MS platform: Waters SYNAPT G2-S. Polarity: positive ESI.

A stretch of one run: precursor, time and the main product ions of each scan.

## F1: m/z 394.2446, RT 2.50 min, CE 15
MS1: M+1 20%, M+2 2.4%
260.111 <230>
259.083 <302>
237.076 <277>
222.113 <214>
221.079 <999>
220.095 <410>
219.100 <304>
219.066 <331>
219.058 <335>
204.983 <214>
203.070 <220>
202.022 <203>
199.081 <329>
192.103 <209>
182.021 <313>
176.118 <220>
176.037 <538>
175.075 <269>
174.026 <252>
136.076 <252>
126.972 <291>
123.044 <209>

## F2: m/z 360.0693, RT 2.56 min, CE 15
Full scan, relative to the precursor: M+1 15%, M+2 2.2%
301.099 <618>
270.110 <981>
262.939 <890>
247.084 <654>
241.096 <777>
239.003 <654>
217.130 <581>
210.011 <818>
195.120 <854>
186.983 <836>
184.096 <672>
182.045 <670>
178.082 <581>
176.965 <999>
167.058 <690>
163.078 <654>
162.057 <679>
149.067 <726>
147.096 <779>
143.003 <672>
131.073 <618>
105.072 <975>

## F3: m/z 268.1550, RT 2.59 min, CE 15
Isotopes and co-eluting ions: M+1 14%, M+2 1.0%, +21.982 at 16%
250.259 <461>
243.102 <476>
229.021 <460>
225.069 <630>
224.130 <492>
202.019 <599>
197.058 <553>
191.030 <521>
184.009 <999>
168.070 <492>
159.008 <553>
152.060 <461>
149.907 <551>
148.924 <538>
145.015 <476>
141.071 <599>
139.006 <492>
133.982 <707>
132.908 <507>
126.023 <876>
119.088 <661>
104.048 <492>

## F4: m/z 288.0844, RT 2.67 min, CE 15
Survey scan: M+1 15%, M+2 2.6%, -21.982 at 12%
288.083 <999>
231.129 <443>
229.878 <443>
228.102 <462>
214.059 <364>
213.075 <610>
205.049 <433>
188.039 <413>
184.028 <433>
183.118 <501>
171.066 <728>
170.058 <696>
153.067 <413>
144.079 <374>
141.021 <551>
137.061 <531>
132.996 <571>
131.074 <413>
130.064 <817>
128.061 <374>
121.973 <364>
115.054 <597>

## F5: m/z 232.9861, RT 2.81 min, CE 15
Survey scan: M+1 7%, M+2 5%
232.986 <291>
226.123 <309>
208.905 <278>
206.043 <284>
205.873 <270>
204.947 <222>
190.214 <236>
189.195 <270>
182.957 <250>
153.031 <999>
146.051 <257>
138.066 <229>
131.987 <236>
129.072 <326>
128.063 <229>
124.076 <257>
123.070 <257>
121.866 <291>
120.972 <236>
114.099 <326>
109.075 <312>
101.948 <305>

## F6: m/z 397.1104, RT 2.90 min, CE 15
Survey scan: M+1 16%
344.028 <111>
343.029 <305>
319.113 <93>
299.041 <168>
284.016 <123>
284.010 <104>
278.297 <93>
266.039 <107>
247.792 <123>
223.091 <120>
221.081 <999>
208.992 <245>
206.001 <223>
203.076 <166>
190.979 <636>
189.973 <116>
184.044 <207>
177.971 <91>
161.973 <91>
160.075 <93>
145.105 <116>
141.041 <114>

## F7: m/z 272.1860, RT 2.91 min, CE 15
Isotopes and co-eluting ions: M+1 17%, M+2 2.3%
258.062 <631>
251.272 <400>
249.080 <570>
235.066 <431>
235.023 <400>
230.125 <739>
216.152 <539>
215.070 <878>
190.979 <600>
188.106 <539>
187.074 <739>
163.992 <508>
162.127 <647>
160.990 <477>
159.082 <523>
153.031 <999>
147.046 <447>
142.067 <770>
132.903 <862>
130.065 <755>
129.069 <723>
110.064 <476>

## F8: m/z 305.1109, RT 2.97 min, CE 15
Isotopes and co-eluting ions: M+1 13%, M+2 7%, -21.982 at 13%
279.099 <142>
267.083 <142>
224.061 <492>
224.054 <196>
207.105 <138>
198.084 <166>
183.183 <206>
180.069 <999>
172.088 <162>
163.008 <748>
155.003 <133>
151.043 <235>
147.986 <858>
147.014 <309>
147.007 <150>
145.067 <348>
131.048 <198>
124.967 <158>
116.080 <150>
108.055 <129>
105.069 <182>
105.033 <154>

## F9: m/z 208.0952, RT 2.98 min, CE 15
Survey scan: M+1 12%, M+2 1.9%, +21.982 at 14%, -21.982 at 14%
192.045 <999>
182.166 <476>
181.174 <899>
179.073 <536>
179.065 <753>
170.060 <519>
169.103 <480>
168.097 <480>
163.073 <440>
149.908 <596>
149.026 <699>
148.052 <596>
147.048 <859>
139.995 <400>
136.023 <539>
135.044 <394>
132.059 <599>
128.063 <879>
120.084 <394>
118.043 <539>
106.040 <639>
104.027 <979>

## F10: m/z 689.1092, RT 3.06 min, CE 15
680.511 <377>
649.258 <322>
631.233 <355>
616.877 <400>
613.350 <466>
602.940 <355>
515.143 <555>
513.135 <533>
442.999 <400>
337.097 <466>
330.988 <355>
330.054 <400>
311.032 <311>
306.141 <466>
279.096 <422>
276.139 <311>
270.075 <655>
223.100 <322>
179.039 <999>
120.083 <319>
104.995 <533>
100.077 <477>

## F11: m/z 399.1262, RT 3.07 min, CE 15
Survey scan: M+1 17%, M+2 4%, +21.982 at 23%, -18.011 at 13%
383.159 <163>
380.192 <111>
366.152 <104>
277.285 <130>
271.978 <127>
260.089 <134>
259.089 <104>
223.094 <999>
204.980 <104>
195.080 <157>
193.044 <114>
182.801 <104>
182.057 <104>
178.010 <144>
154.010 <111>
140.822 <111>
125.071 <844>
121.030 <169>
115.053 <127>
111.961 <176>
110.976 <150>
105.069 <166>

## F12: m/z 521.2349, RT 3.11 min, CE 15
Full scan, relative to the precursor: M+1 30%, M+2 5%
521.238 <999>
457.683 <138>
380.119 <174>
368.257 <125>
362.024 <135>
349.168 <131>
349.158 <161>
348.144 <167>
346.201 <122>
345.208 <327>
345.199 <142>
344.148 <144>
327.168 <217>
285.995 <151>
281.009 <138>
262.103 <125>
246.038 <128>
199.146 <148>
199.022 <355>
199.018 <175>
197.045 <204>
181.014 <269>

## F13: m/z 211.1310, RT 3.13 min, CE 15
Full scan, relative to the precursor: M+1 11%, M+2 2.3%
201.091 <567>
198.067 <594>
194.996 <891>
183.820 <999>
171.085 <513>
167.074 <810>
156.999 <810>
155.074 <482>
153.053 <532>
152.062 <810>
151.898 <945>
141.004 <405>
134.965 <536>
132.968 <459>
132.901 <621>
123.035 <513>
119.028 <864>
115.054 <486>
113.966 <648>

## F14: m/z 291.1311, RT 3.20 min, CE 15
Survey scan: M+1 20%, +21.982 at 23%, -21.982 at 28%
291.133 <999>
255.170 <327>
247.112 <201>
223.067 <239>
222.058 <258>
213.073 <251>
190.867 <232>
190.056 <195>
188.000 <201>
176.960 <311>
174.022 <201>
173.074 <207>
167.073 <283>
160.088 <383>
148.989 <207>
137.045 <207>
134.974 <257>
134.079 <207>
133.102 <490>
128.063 <396>
126.055 <346>
105.072 <404>

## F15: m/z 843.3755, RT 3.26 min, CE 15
843.374 <999>
832.610 <111>
806.569 <159>
784.382 <128>
768.324 <131>
721.721 <100>
719.240 <104>
711.038 <152>
700.392 <149>
647.099 <128>
637.402 <114>
629.190 <142>
603.070 <135>
584.604 <121>
569.350 <128>
524.524 <114>
506.042 <104>
489.007 <111>
466.996 <228>
409.150 <214>
309.082 <104>
149.095 <135>

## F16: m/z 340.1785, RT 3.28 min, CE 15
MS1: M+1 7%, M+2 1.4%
336.025 <619>
331.171 <557>
299.036 <506>
298.998 <519>
298.175 <809>
291.306 <519>
287.338 <519>
265.166 <480>
264.813 <455>
209.944 <455>
198.026 <447>
189.072 <936>
188.071 <506>
167.119 <999>
166.084 <607>
166.031 <480>
150.913 <443>
138.082 <708>
135.961 <455>
130.067 <480>
121.965 <480>
119.014 <544>

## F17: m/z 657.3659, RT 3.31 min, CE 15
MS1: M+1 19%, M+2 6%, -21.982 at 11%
657.364 <999>
584.373 <41>
552.235 <41>
530.104 <43>
453.121 <48>
440.228 <44>
374.672 <48>
367.374 <49>
362.443 <45>
356.091 <69>
350.151 <51>
311.150 <47>
307.067 <40>
299.117 <48>
271.974 <56>
241.076 <41>
227.806 <54>
221.051 <47>
218.018 <41>
207.071 <95>
163.041 <40>
147.956 <45>

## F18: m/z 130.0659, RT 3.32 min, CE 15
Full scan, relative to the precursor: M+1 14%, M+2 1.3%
128.063 <575>
115.969 <500>
107.055 <999>

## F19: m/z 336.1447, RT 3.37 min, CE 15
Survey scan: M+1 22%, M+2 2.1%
262.929 <103>
223.100 <70>
203.027 <62>
199.025 <68>
195.979 <70>
195.878 <68>
193.050 <84>
190.903 <62>
190.122 <64>
190.061 <70>
182.084 <70>
179.000 <64>
175.043 <249>
175.038 <229>
150.965 <70>
148.994 <62>
147.986 <62>
147.045 <161>
144.105 <97>
131.071 <80>
125.025 <999>
122.977 <80>

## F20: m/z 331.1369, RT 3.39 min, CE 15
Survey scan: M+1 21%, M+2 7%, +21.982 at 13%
309.977 <677>
306.890 <745>
301.167 <559>
236.040 <508>
234.013 <440>
221.025 <474>
218.011 <423>
216.902 <677>
214.124 <999>
213.079 <542>
207.032 <457>
193.085 <508>
189.132 <508>
160.995 <643>
149.906 <525>
149.063 <982>
148.926 <474>
141.073 <939>
135.082 <490>
121.991 <660>
104.060 <610>
102.949 <474>

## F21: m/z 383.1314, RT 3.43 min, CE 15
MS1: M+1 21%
383.134 <812>
327.040 <275>
263.128 <788>
245.118 <486>
230.005 <394>
220.133 <339>
217.119 <312>
211.987 <266>
207.103 <999>
206.078 <266>
199.100 <266>
199.020 <385>
192.943 <266>
187.072 <376>
168.080 <257>
152.902 <394>
144.061 <339>
143.017 <312>
135.082 <440>
133.065 <312>
124.992 <266>
110.072 <247>

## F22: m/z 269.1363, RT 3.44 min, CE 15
242.085 <422>
241.123 <408>
217.079 <408>
209.905 <999>
202.087 <464>
193.059 <478>
191.036 <366>
182.075 <535>
181.069 <549>
175.011 <676>
174.982 <520>
165.070 <575>
148.033 <605>
147.984 <380>
145.104 <408>
139.992 <647>
134.075 <520>
133.068 <464>
132.905 <506>
121.066 <661>
118.925 <436>
105.003 <366>

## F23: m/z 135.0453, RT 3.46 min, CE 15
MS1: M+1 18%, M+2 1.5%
117.105 <411>
109.977 <999>
107.052 <852>

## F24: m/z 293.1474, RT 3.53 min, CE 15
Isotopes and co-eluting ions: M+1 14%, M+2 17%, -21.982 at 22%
288.116 <360>
287.130 <322>
206.005 <373>
195.123 <335>
194.909 <360>
191.930 <527>
191.072 <502>
187.989 <438>
186.081 <476>
165.994 <322>
161.976 <999>
150.986 <333>
149.978 <553>
142.079 <347>
138.969 <605>
135.015 <438>
133.983 <450>
131.023 <360>
115.056 <356>
107.048 <695>
105.950 <332>
105.035 <438>

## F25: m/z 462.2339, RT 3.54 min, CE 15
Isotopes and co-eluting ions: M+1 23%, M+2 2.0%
462.233 <999>
364.856 <165>
289.105 <252>
286.111 <165>
283.180 <165>
275.177 <165>
274.123 <175>
272.086 <185>
255.045 <180>
255.033 <206>
253.131 <180>
243.959 <236>
226.048 <185>
223.979 <185>
219.067 <257>
209.091 <211>
189.096 <170>
187.994 <185>
154.020 <175>
150.082 <293>
139.987 <221>
124.051 <190>

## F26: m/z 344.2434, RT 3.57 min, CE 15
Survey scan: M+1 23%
344.244 <999>
341.755 <121>
330.182 <129>
305.915 <121>
301.073 <129>
289.055 <125>
267.157 <125>
246.107 <125>
227.016 <121>
211.094 <250>
210.858 <165>
202.020 <257>
202.012 <129>
189.952 <121>
183.988 <140>
160.888 <118>
147.118 <305>
141.073 <301>
123.116 <231>
119.050 <129>
115.055 <191>
101.942 <132>

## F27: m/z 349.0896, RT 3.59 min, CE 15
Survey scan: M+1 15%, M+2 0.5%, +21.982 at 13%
331.971 <451>
309.988 <467>
268.990 <628>
268.898 <516>
266.860 <564>
244.136 <580>
227.072 <758>
205.052 <427>
204.838 <451>
199.020 <672>
199.011 <868>
194.999 <516>
184.010 <532>
180.058 <516>
173.061 <516>
160.100 <483>
144.058 <403>
142.977 <435>
122.070 <403>
120.091 <431>
120.067 <999>
110.976 <482>

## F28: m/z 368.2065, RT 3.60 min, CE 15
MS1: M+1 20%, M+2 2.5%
328.115 <438>
291.122 <417>
288.054 <590>
242.025 <356>
226.016 <467>
221.007 <356>
218.863 <397>
211.024 <529>
211.011 <366>
210.024 <622>
210.017 <355>
198.898 <397>
195.039 <999>
193.084 <477>
189.044 <450>
187.011 <509>
175.041 <580>
172.976 <356>
170.061 <845>
150.093 <702>
148.113 <499>
143.076 <399>

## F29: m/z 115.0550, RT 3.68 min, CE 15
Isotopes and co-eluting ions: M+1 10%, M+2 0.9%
115.053 <999>

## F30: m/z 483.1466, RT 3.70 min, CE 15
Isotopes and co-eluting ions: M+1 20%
483.148 <35>
478.968 <11>
455.778 <11>
411.158 <10>
385.360 <11>
363.442 <11>
309.192 <10>
309.123 <24>
308.119 <172>
307.868 <12>
307.170 <12>
307.115 <999>
297.202 <14>
289.108 <17>
289.100 <16>
283.199 <14>
258.033 <11>
212.036 <12>
204.233 <10>
204.117 <11>
117.115 <25>

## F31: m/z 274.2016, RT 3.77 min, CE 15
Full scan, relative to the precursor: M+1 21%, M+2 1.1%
261.080 <295>
238.200 <221>
234.956 <295>
195.913 <270>
188.920 <213>
187.044 <246>
183.047 <229>
177.903 <197>
176.020 <336>
175.144 <229>
159.995 <279>
153.023 <216>
153.017 <570>
150.915 <791>
147.046 <221>
144.105 <531>
132.904 <999>
132.053 <205>
128.057 <246>
119.048 <205>
110.978 <426>
103.056 <475>

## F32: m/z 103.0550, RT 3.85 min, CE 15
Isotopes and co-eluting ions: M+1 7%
103.057 <999>
103.053 <376>

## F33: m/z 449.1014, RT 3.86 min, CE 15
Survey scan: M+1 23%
445.035 <419>
407.159 <567>
394.030 <999>
365.118 <579>
349.057 <518>
323.921 <370>
313.834 <370>
311.973 <419>
310.959 <370>
303.123 <641>
282.983 <382>
254.119 <444>
250.048 <456>
245.154 <444>
220.094 <382>
200.040 <888>
187.006 <370>
172.043 <432>
157.901 <380>
147.046 <407>
145.102 <444>
145.036 <480>

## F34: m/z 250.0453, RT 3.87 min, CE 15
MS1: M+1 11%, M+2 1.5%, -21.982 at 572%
235.132 <66>
209.081 <68>
208.941 <78>
190.935 <187>
184.836 <80>
184.216 <82>
170.927 <70>
169.907 <82>
167.918 <671>
157.967 <154>
151.921 <83>
151.914 <83>
150.915 <324>
149.908 <999>
135.084 <82>
133.913 <64>
133.902 <76>
132.905 <743>
130.906 <72>
129.029 <180>
115.056 <84>
110.106 <111>

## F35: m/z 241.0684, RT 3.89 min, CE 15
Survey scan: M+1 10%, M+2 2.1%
227.818 <999>
225.279 <403>
206.825 <581>
204.015 <492>
202.229 <626>
199.067 <820>
190.081 <447>
182.072 <477>
182.049 <671>
173.108 <432>
173.028 <388>
144.181 <492>
141.148 <418>
138.966 <462>
137.964 <462>
134.003 <373>
133.834 <403>
132.906 <403>
121.104 <387>
116.049 <641>
109.994 <432>
100.036 <597>

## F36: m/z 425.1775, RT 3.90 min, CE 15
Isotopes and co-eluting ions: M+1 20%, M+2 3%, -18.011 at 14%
425.179 <596>
400.410 <219>
297.823 <141>
293.876 <118>
275.805 <266>
264.088 <141>
249.147 <999>
249.116 <205>
247.008 <121>
235.029 <121>
219.144 <165>
203.107 <158>
199.025 <137>
199.020 <223>
189.092 <168>
175.078 <114>
174.097 <155>
166.048 <246>
165.056 <410>
157.100 <155>
135.044 <114>
123.009 <171>

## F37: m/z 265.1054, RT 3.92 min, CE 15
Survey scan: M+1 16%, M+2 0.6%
265.109 <640>
261.931 <593>
209.083 <694>
208.128 <779>
203.073 <542>
203.041 <525>
202.894 <474>
178.905 <423>
171.877 <406>
167.871 <406>
166.932 <999>
164.940 <525>
164.063 <525>
151.924 <694>
149.999 <457>
136.050 <863>
132.033 <508>
128.061 <406>
119.020 <677>
118.920 <508>
114.959 <626>
104.061 <474>

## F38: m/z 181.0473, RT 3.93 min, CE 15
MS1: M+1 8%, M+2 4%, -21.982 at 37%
172.004 <608>
139.057 <695>
123.070 <825>
103.053 <999>
100.956 <652>

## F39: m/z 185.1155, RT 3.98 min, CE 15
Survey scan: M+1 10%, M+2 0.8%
170.082 <461>
161.064 <410>
147.050 <384>
130.064 <384>
128.061 <999>
115.056 <487>

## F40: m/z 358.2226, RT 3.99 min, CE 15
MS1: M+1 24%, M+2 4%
343.126 <491>
302.787 <443>
301.115 <479>
283.103 <956>
274.157 <491>
273.127 <999>
271.292 <455>
255.112 <659>
219.037 <491>
213.101 <611>
210.917 <838>
209.195 <395>
199.085 <419>
185.105 <575>
180.833 <479>
177.060 <599>
171.861 <407>
171.049 <551>
149.972 <407>
145.065 <443>
134.061 <407>
133.103 <838>

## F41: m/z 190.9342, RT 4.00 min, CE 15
177.087 <806>
152.903 <274>
151.111 <338>
151.050 <306>
150.914 <354>
147.115 <387>
147.080 <467>
138.055 <242>
136.991 <321>
135.904 <548>
135.045 <258>
134.942 <418>
133.069 <370>
132.911 <419>
132.906 <715>
132.083 <677>
131.072 <226>
130.064 <741>
129.068 <999>
105.074 <774>
105.002 <677>
103.055 <709>

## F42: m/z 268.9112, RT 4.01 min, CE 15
239.149 <999>
223.151 <574>
209.133 <943>
200.939 <518>
199.077 <684>
197.085 <740>
193.009 <647>
191.033 <666>
189.977 <555>
185.926 <481>
170.907 <537>
167.083 <609>
165.069 <573>
163.006 <759>
157.051 <574>
155.157 <574>
154.071 <537>
153.072 <444>
153.025 <759>
151.876 <514>
137.001 <666>
114.859 <925>

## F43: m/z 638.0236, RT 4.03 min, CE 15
632.695 <263>
632.342 <291>
616.619 <326>
613.338 <356>
544.330 <306>
543.320 <811>
486.302 <293>
469.273 <272>
463.755 <300>
285.159 <393>
232.094 <340>
214.083 <999>
198.090 <270>
186.089 <481>
183.148 <322>
175.115 <301>
159.078 <300>
158.092 <255>
145.059 <630>
141.102 <455>
126.056 <284>
117.067 <448>

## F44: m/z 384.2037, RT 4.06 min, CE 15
316.829 <288>
307.057 <649>
288.057 <999>
286.102 <319>
275.896 <360>
273.076 <268>
251.970 <381>
244.051 <309>
240.910 <371>
230.884 <309>
211.131 <278>
210.010 <330>
207.845 <288>
204.835 <659>
192.069 <433>
185.024 <308>
180.107 <371>
163.039 <309>
148.103 <268>
143.858 <268>
137.978 <330>
115.915 <309>

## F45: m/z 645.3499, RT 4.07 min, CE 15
645.345 <999>
640.021 <147>
635.995 <173>
629.787 <165>
601.982 <277>
599.432 <104>
599.107 <93>
591.992 <187>
582.263 <119>
561.818 <119>
560.089 <169>
502.393 <97>
484.827 <151>
413.409 <97>
403.947 <93>
369.147 <126>
351.142 <126>
344.654 <104>
226.080 <90>
226.064 <86>
197.057 <108>
140.080 <86>

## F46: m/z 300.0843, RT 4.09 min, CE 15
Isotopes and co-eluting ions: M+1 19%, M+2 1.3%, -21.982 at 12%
256.742 <614>
255.110 <999>
248.890 <599>
243.137 <514>
237.124 <557>
227.117 <913>
226.070 <468>
215.086 <571>
213.104 <814>
210.089 <457>
201.023 <571>
191.104 <414>
190.068 <414>
186.095 <985>
177.057 <614>
167.176 <571>
153.020 <942>
147.077 <442>
145.054 <514>
125.024 <642>
119.021 <928>
107.900 <428>

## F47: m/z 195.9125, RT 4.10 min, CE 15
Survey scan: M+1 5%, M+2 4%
184.064 <175>
182.057 <623>
167.043 <322>
167.038 <184>
165.050 <175>
159.018 <448>
156.963 <546>
154.948 <273>
154.065 <999>
151.074 <426>
139.053 <295>
139.040 <743>
138.068 <197>
137.056 <240>
136.052 <666>
132.904 <230>
124.051 <230>
123.044 <295>
118.923 <208>
111.046 <907>
109.075 <382>
107.049 <951>

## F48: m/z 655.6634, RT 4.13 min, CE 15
645.666 <546>
640.570 <610>
608.287 <353>
586.875 <332>
558.831 <450>
468.077 <999>
424.086 <332>
421.094 <535>
416.779 <385>
376.684 <364>
359.038 <396>
353.005 <439>
310.146 <375>
298.986 <407>
297.986 <514>
295.122 <321>
294.995 <310>
279.969 <375>
253.042 <503>
241.199 <589>
234.120 <321>
124.010 <332>

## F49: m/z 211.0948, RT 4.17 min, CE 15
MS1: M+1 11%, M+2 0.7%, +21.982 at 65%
205.043 <462>
195.225 <278>
182.080 <906>
167.925 <481>
157.103 <999>
141.069 <296>
134.892 <296>
131.087 <333>
130.084 <574>
120.926 <278>
118.920 <365>
116.949 <314>
110.060 <278>
107.084 <518>
102.049 <444>
101.942 <382>

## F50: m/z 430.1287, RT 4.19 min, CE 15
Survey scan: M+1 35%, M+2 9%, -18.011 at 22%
412.111 <434>
395.743 <422>
349.099 <312>
343.910 <449>
340.100 <348>
311.076 <495>
305.114 <321>
280.922 <385>
271.863 <568>
263.042 <376>
257.083 <321>
256.108 <431>
243.031 <854>
225.023 <999>
218.014 <321>
206.081 <358>
201.954 <321>
196.020 <687>
192.022 <330>
191.957 <348>
178.007 <458>
160.023 <678>

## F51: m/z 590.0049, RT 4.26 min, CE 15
550.146 <921>
532.137 <376>
443.145 <264>
434.146 <571>
434.134 <532>
432.148 <509>
429.129 <277>
417.130 <658>
416.130 <999>
414.133 <335>
381.141 <270>
374.114 <258>
359.137 <282>
358.125 <880>
357.111 <301>
356.109 <503>
340.112 <264>
328.120 <413>
315.974 <299>
310.102 <376>
266.059 <311>
257.191 <387>

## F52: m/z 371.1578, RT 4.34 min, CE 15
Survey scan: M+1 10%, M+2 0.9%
371.160 <339>
314.113 <515>
197.042 <241>
195.035 <319>
194.124 <663>
193.126 <400>
193.119 <999>
184.021 <352>
182.014 <293>
181.018 <346>
180.071 <332>
176.989 <274>
155.002 <496>
154.020 <704>
140.989 <228>
138.973 <340>
136.993 <521>
128.003 <972>
125.987 <248>
114.997 <235>
114.979 <252>
108.961 <261>

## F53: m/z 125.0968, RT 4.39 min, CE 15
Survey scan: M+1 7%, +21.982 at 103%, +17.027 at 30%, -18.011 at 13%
115.386 <999>

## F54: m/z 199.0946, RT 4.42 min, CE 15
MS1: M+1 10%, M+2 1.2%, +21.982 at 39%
195.096 <449>
186.106 <285>
182.925 <489>
180.898 <325>
170.945 <999>
168.044 <306>
162.850 <714>
161.025 <367>
160.075 <401>
159.118 <306>
156.960 <387>
150.963 <285>
145.916 <571>
133.980 <306>
116.926 <326>
116.060 <877>
114.084 <367>
111.981 <306>
110.974 <612>
109.031 <306>
107.087 <612>

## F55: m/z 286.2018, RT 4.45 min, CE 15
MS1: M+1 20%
286.201 <412>
247.887 <124>
244.092 <141>
238.121 <166>
229.873 <120>
227.883 <268>
216.068 <176>
214.892 <115>
210.036 <146>
209.875 <999>
200.924 <125>
198.015 <130>
192.092 <130>
189.125 <135>
189.053 <151>
183.088 <196>
159.008 <151>
155.861 <120>
147.040 <125>
133.099 <221>
116.925 <130>
105.070 <351>

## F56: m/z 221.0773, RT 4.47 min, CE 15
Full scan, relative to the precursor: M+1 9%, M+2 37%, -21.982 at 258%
221.074 <999>
207.029 <368>
178.059 <444>
177.050 <310>
174.139 <703>
167.013 <278>
163.078 <426>
161.096 <555>
153.912 <315>
147.957 <518>
147.031 <259>
141.001 <278>
138.963 <426>
135.046 <574>
133.984 <462>
133.912 <962>
133.062 <278>
131.081 <481>
130.906 <629>
129.073 <574>
119.969 <592>
113.966 <592>

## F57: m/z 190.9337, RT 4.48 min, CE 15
165.018 <537>
153.022 <333>
151.913 <333>
145.088 <444>
136.928 <296>
136.049 <389>
133.100 <351>
130.038 <999>
127.055 <740>
117.069 <407>
107.086 <278>
102.017 <439>

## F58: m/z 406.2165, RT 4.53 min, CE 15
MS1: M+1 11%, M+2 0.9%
369.148 <440>
287.201 <999>
282.338 <626>
265.132 <551>
265.050 <413>
251.964 <480>
247.042 <400>
233.928 <546>
233.113 <413>
231.136 <690>
231.131 <442>
217.107 <493>
205.059 <452>
191.102 <398>
174.095 <666>
170.050 <533>
157.099 <480>
135.117 <639>
131.085 <863>
128.062 <546>
120.971 <573>
107.086 <812>

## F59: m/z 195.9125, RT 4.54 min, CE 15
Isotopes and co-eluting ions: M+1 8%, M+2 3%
184.073 <197>
165.066 <219>
155.143 <124>
154.964 <139>
151.059 <109>
138.961 <102>
134.073 <102>
128.063 <999>
127.056 <269>
113.966 <130>
113.942 <401>

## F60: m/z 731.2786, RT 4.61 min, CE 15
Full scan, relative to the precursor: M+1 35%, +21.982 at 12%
717.081 <433>
667.263 <466>
661.994 <450>
601.702 <466>
562.664 <366>
556.249 <400>
555.238 <383>
554.243 <916>
524.787 <450>
513.129 <366>
482.769 <383>
459.774 <450>
446.390 <899>
435.006 <400>
433.246 <533>
367.113 <999>
361.049 <383>
351.828 <366>
333.087 <549>
311.062 <500>
281.038 <450>
211.945 <383>
